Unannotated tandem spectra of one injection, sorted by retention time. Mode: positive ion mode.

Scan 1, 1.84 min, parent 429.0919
429.0902:55 401.0971:161 383.0856:999 338.0024:45 337.9675:59 323.0637:37 293.0542:50 281.0551:39 257.0543:82 239.0436:290 221.0337:46 191.0236:33 177.0069:33 170.9960:36

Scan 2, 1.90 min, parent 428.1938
384.0708:999 382.0543:162 332.0185:115 320.0198:77 278.0083:63 263.9929:306 262.0117:121 254.0078:59 227.9715:52 217.9870:56 201.9924:72 199.9765:104 187.9773:70 183.9819:61

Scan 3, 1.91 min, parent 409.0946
409.0917:999 391.0838:99 389.1229:151 363.0863:224 349.0726:68 345.0751:195 303.0657:148 277.0503:217 253.0506:60 235.0393:83 227.0150:56 218.0719:97 205.0690:82 157.0499:66

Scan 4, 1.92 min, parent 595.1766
446.8229:33 413.0976:66 403.1119:999 395.0863:348 257.0538:48 239.0433:202 221.0324:56 103.0315:32

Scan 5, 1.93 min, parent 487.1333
487.1365:90 338.0211:34 337.9704:47 337.9346:35 337.8994:28 323.0649:760 305.0541:999 282.6882:26 188.0917:77 139.0943:28 138.0913:227 122.0685:37 121.0649:269 91.9855:27

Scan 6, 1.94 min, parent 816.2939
643.2036:62 641.3034:66 455.1546:164 293.1026:356 285.8240:53 182.0812:999 165.0546:567 147.0439:399 136.0757:380

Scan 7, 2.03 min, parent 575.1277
575.1287:999 557.1121:304 539.0983:95 484.0910:81 419.0866:120 401.0743:854 395.0776:105 383.0640:125 257.0539:143 239.0436:622 221.0334:91 163.0388:212 158.9964:60 149.0121:61

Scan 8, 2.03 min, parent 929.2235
874.8633:62 747.1381:75 738.9894:65 575.1271:999 557.1161:100 401.0754:522 337.9430:116 257.0545:66 239.0438:291 129.1646:50 115.1114:68 108.0638:51 72.9293:48 64.8904:51

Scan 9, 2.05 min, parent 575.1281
575.1287:981 557.1110:473 543.1223:79 539.0989:126 529.1134:80 401.0748:999 395.0754:299 383.0628:116 307.0685:80 257.0539:103 239.0437:611 221.0320:110 191.0226:92 163.0389:169

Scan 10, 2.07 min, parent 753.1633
562.1228:70 431.0629:70 399.0666:999 399.0193:127 381.0560:108 379.0612:342 371.0742:99 343.0392:89 337.9176:119 333.0574:66 267.0237:152 225.0137:274 163.0391:425 127.0395:79

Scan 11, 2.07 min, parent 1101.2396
747.1441:999 729.1318:281 573.0919:128 567.1050:49 555.0781:137 531.0795:34 507.0774:35 429.0700:387 411.0592:275 393.0488:176 375.0391:40 347.0471:28 255.0179:38 163.0390:109

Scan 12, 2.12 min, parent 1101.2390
747.1442:999 729.1337:260 585.1125:41 573.0905:108 567.1048:57 555.0808:129 549.0912:36 531.0792:29 507.0809:28 429.0702:362 411.0593:205 393.0492:138 375.0393:41 163.0390:105

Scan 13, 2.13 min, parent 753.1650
399.0663:999 399.0181:259 379.0622:520 371.0713:176 361.0504:181 349.0320:147 343.0398:79 332.8945:76 315.0457:88 284.9878:100 267.0236:167 225.0131:270 163.0389:897 102.9059:64

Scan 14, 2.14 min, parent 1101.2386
747.1431:999 729.1324:229 585.1103:30 573.0933:112 567.1030:41 555.0812:167 549.0917:34 523.0755:42 479.0880:33 429.0703:368 411.0589:230 393.0487:159 375.0374:34 163.0386:111

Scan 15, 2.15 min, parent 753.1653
746.8444:57 713.3042:51 435.2708:58 399.0666:999 399.0175:248 381.0562:113 379.0610:267 371.0713:58 361.0497:68 349.0284:87 267.0236:140 225.0131:325 224.0023:50 163.0389:494

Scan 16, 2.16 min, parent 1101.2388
747.1445:999 729.1323:251 591.1012:41 573.0916:140 567.0984:29 555.0811:124 549.0914:35 479.0867:38 447.0786:34 429.0701:344 411.0596:195 393.0486:126 375.0373:37 163.0390:94

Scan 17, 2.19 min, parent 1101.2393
747.1439:999 745.9830:52 729.1332:226 573.0944:117 567.0992:58 555.0787:101 504.3412:44 479.0849:52 429.0692:365 411.0576:248 393.0490:171 375.0368:61 337.8912:92 163.0391:104

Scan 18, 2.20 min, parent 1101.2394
1075.7007:49 892.7070:47 747.1453:999 734.2673:46 729.1291:207 585.1079:58 584.4544:45 573.0923:170 555.0806:158 507.0786:46 429.0701:314 411.0601:253 393.0482:167 163.0394:48

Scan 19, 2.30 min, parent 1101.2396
747.1431:999 729.1332:267 585.1099:37 573.0914:140 567.1011:42 555.0814:168 523.0733:50 507.0806:48 479.0852:44 429.0701:412 411.0591:251 393.0479:169 375.0391:55 163.0391:100

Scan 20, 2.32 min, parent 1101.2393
747.1432:999 729.1321:266 585.1141:37 573.0912:114 567.1041:54 555.0792:172 549.0935:39 523.0800:31 507.0812:32 429.0701:357 411.0595:210 393.0482:147 375.0411:34 163.0390:100

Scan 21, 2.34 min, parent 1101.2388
747.1439:999 729.1329:255 585.1109:39 573.0922:124 567.1012:61 555.0818:154 549.0909:37 531.0801:38 523.0731:33 429.0698:372 411.0592:220 393.0491:157 375.0384:48 163.0389:98

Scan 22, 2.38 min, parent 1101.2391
747.1433:999 729.1321:291 585.1129:32 573.0923:117 567.1017:53 555.0803:159 549.0909:43 507.0822:47 429.0700:400 411.0597:218 393.0481:146 375.0388:54 347.0449:33 163.0389:104

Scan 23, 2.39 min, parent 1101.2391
747.1436:999 729.1311:265 573.0914:138 567.1002:58 555.0808:188 549.0941:44 523.0737:58 507.0799:35 429.0697:416 411.0594:223 393.0493:166 367.0303:33 237.0063:35 163.0389:115

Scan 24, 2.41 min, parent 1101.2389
747.1438:999 729.1325:264 585.1077:35 573.0908:125 567.0973:51 555.0806:114 531.0815:38 523.0745:35 429.0705:359 411.0594:267 393.0483:189 375.0388:56 337.8759:35 163.0389:97

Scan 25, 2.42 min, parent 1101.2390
747.1439:999 729.1348:240 585.1082:29 573.0916:108 567.1021:34 555.0806:145 549.0933:32 523.0803:40 429.0699:392 411.0600:196 393.0492:160 375.0377:33 337.7969:39 163.0392:87

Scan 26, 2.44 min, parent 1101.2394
747.1432:999 729.1340:273 573.0903:120 567.1000:53 555.0778:128 531.0768:23 507.0815:44 429.0700:422 411.0592:234 393.0486:156 375.0397:56 255.0183:22 237.0059:23 163.0383:114

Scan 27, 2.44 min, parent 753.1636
494.4959:65 399.0657:999 399.0189:144 381.0578:153 379.0612:229 337.8961:94 337.8611:104 267.0239:129 225.0143:274 163.0391:367 59.9618:44

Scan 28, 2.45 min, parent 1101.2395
747.1440:999 729.1331:275 573.0920:141 567.1025:56 555.0786:137 549.0889:44 531.0760:40 523.0747:50 429.0701:434 411.0592:231 393.0487:172 375.0383:49 237.0064:41 163.0389:87

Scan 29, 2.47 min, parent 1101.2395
747.1436:999 729.1353:252 585.1077:46 573.0922:132 567.1049:36 555.0839:148 549.0859:38 523.0761:54 507.0810:34 429.0710:335 411.0593:242 393.0489:154 375.0388:68 163.0395:89

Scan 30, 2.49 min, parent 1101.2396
747.1422:999 729.1332:244 573.0936:141 567.1064:58 555.0826:168 537.0740:42 523.0737:51 505.0629:59 429.0692:434 413.4695:34 411.0596:243 393.0490:144 375.0399:46 163.0390:117

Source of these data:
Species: Rhaphiolepis umbellata
Acquired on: Orbitrap Fusion
Study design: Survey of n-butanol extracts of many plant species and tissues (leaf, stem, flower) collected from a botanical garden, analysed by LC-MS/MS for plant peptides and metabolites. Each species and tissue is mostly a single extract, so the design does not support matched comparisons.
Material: leaf
Setting: botanical garden, adult live plants
Title: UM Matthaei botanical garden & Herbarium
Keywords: Plant peptides
